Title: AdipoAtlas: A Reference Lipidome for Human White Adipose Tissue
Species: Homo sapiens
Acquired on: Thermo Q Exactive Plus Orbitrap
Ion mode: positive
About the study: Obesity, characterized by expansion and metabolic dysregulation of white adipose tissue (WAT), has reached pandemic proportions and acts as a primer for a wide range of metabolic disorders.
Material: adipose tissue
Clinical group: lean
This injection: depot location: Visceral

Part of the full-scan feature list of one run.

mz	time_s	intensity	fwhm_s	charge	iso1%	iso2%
525.688	161	2.8e5	5	-	-	-
307.676	161	2.7e5	5	-	-	-
189.114	161	2.4e5	18	-	-	-
613.341	162	2.7e6	6	1	30	8
697.362	162	2.7e6	6	1	32	9
165.114	162	2.6e6	5	1	11	-
203.139	162	2.1e6	7	1	11	-
178.109	162	1.8e6	5	-	-	-
192.125	162	1.5e6	6	-	-	-
167.129	162	1.4e6	5	-	-	-
190.109	162	1.3e6	4	-	-	-
176.093	162	9.8e5	5	-	-	-
629.315	162	9.7e5	6	1	23	-
206.140	162	9.5e5	3	-	-	-
177.114	162	8.9e5	5	-	-	-
204.125	162	8.8e5	4	-	-	-
180.124	162	8.2e5	5	-	-	-
194.140	162	8.1e5	3	-	-	-
336.902	162	7.5e5	5	-	-	-
179.129	162	7.5e5	5	-	-	-
161.082	162	7.2e5	5	-	-	-
167.093	162	7.2e5	4	-	-	-
217.120	162	6.7e5	5	-	-	-
179.093	162	6.7e5	5	-	-	-
219.135	162	6.7e5	5	-	-	-
155.129	162	6.4e5	6	-	-	-
152.118	162	6.3e5	5	-	-	-
713.335	162	6.0e5	5	1	23	-
181.108	162	5.9e5	5	-	-	-
169.145	162	5.9e5	6	-	-	-
169.109	162	5.8e5	5	-	-	-
202.109	162	5.3e5	5	-	-	-
504.348	162	5.3e5	4	1	29	-
357.167	162	5.2e5	6	2	36	-
231.135	162	5.0e5	6	-	-	-
166.086	162	4.9e5	7	-	-	-
229.120	162	4.5e5	4	-	-	-
175.098	162	4.5e5	9	-	-	-
394.769	162	4.4e5	4	-	-	-
166.109	162	4.3e5	3	-	-	-
344.353	162	4.3e5	4	-	-	-
150.103	162	4.1e5	5	-	-	-
252.929	162	4.0e5	10	-	-	-
181.145	162	4.0e5	8	-	-	-
208.156	162	4.0e5	4	-	-	-
206.104	162	3.5e5	3	-	-	-
166.098	162	3.5e5	5	-	-	-
208.119	162	3.4e5	7	-	-	-
218.140	162	3.2e5	8	-	-	-
221.151	162	3.2e5	7	-	-	-
235.167	162	3.1e5	10	-	-	-
183.124	162	3.1e5	4	-	-	-
188.093	162	3.0e5	16	-	-	-
191.129	162	2.9e5	9	-	-	-
245.151	162	2.7e5	8	-	-	-
182.093	162	2.6e5	7	-	-	-
194.104	162	2.6e5	7	-	-	-
243.136	162	2.6e5	22	-	-	-
720.438	162	2.6e5	4	-	-	-
196.156	162	2.5e5	8	-	-	-
610.905	162	2.5e5	19	-	-	-
156.113	162	2.5e5	10	-	-	-
416.228	162	2.4e5	3	-	-	-
184.108	162	2.4e5	23	-	-	-
216.125	162	2.4e5	18	-	-	-
272.162	162	2.3e5	7	-	-	-
384.582	162	2.3e5	4	-	-	-
193.145	162	2.3e5	8	-	-	-
430.961	162	1.2e6	4	3	72	-
854.576	162	9.5e5	21	1	49	-
590.402	162	9.2e5	8	2	43	-
384.253	162	9.0e5	8	1	31	-
252.678	162	6.9e5	5	-	-	-
349.185	162	6.9e5	7	-	-	-
601.440	162	6.4e5	4	2	55	-
394.267	162	5.3e5	3	-	-	-
576.063	162	4.8e5	17	-	-	-
233.151	162	4.5e5	8	-	-	-
315.615	162	4.4e5	4	-	-	-
705.520	162	4.2e5	15	1	41	-
338.695	162	3.8e5	8	-	-	-
315.816	162	3.7e5	5	-	-	-
877.592	162	3.6e5	7	-	-	-
365.685	162	3.5e5	6	2	43	-
156.077	162	2.8e5	6	-	-	-
314.305	162	2.8e5	8	-	-	-
154.134	162	2.8e5	5	-	-	-
154.117	162	2.8e5	6	-	-	-
360.176	162	2.5e5	6	-	-	-
315.658	162	2.3e5	6	-	-	-
270.279	163	2.3e6	7	1	19	-
877.091	163	6.9e5	9	1	24	-
165.077	163	6.8e5	5	-	-	-
599.748	163	4.6e5	9	-	-	-
164.093	163	4.3e5	4	-	-	-
400.358	163	4.3e5	5	-	-	-
155.093	163	2.7e5	5	-	-	-
302.305	163	1.7e6	8	1	28	-
336.568	163	1.2e6	4	-	-	-
622.409	163	8.4e5	6	2	45	-
